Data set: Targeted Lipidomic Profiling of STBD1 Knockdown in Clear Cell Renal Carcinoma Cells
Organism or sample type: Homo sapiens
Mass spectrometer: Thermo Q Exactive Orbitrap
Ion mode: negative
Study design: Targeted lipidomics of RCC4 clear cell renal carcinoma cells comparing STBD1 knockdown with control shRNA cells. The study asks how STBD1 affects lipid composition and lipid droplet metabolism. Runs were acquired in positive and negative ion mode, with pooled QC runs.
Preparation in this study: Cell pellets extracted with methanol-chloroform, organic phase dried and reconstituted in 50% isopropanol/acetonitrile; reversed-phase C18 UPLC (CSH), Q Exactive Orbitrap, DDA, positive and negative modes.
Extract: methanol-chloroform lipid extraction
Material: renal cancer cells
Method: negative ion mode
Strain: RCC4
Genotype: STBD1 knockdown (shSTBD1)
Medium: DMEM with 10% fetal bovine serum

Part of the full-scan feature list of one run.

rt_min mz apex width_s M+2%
19.70 713.7737 1.2e4 49 -
19.73 209.8335 6.7e4 113 -
19.75 368.8721 1.2e4 13 -
19.78 269.1395 1.3e4 16 -
19.78 317.9514 1.2e4 25 -
19.81 303.8520 2.4e4 162 -
19.81 279.1636 1.8e4 38 -
19.81 419.1222 1.7e4 54 -
19.81 723.8027 1.3e4 28 -
19.83 325.9066 1.6e4 228 -
19.83 842.7872 1.3e4 24 -
19.86 509.8110 2.6e4 99 -
19.86 744.7136 2.0e4 71 -
19.86 521.1429 1.8e4 49 -
19.86 225.1493 1.5e4 89 -
19.86 303.1451 1.5e4 13 -
19.86 604.8718 1.4e4 71 -
19.86 229.1079 1.4e4 13 -
19.86 345.1919 1.3e4 13 -
19.86 323.1068 1.3e4 13 -
19.88 529.8689 1.5e4 86 -
19.88 216.7803 1.4e4 38 -
19.88 382.2836 1.3e4 36 -
19.88 253.1446 1.2e4 21 -
19.88 309.2075 1.2e4 17 -
19.96 534.1564 5.2e4 86 -
19.96 272.0961 2.2e4 75 -
19.96 506.1313 2.1e4 32 -
19.96 251.7868 2.1e4 91 -
19.96 678.7228 1.9e4 103 -
19.96 742.7163 1.4e4 44 -
19.99 381.8681 3.1e4 124 -
19.99 545.1877 2.3e4 44 -
19.99 388.9293 1.9e4 89 -
19.99 565.7731 1.4e4 47 -
19.99 644.7705 1.3e4 28 -
19.99 528.7248 1.3e4 140 -
19.99 664.7001 1.2e4 17 -
20.02 497.1387 1.7e4 66 -
20.02 249.7892 1.5e4 62 -
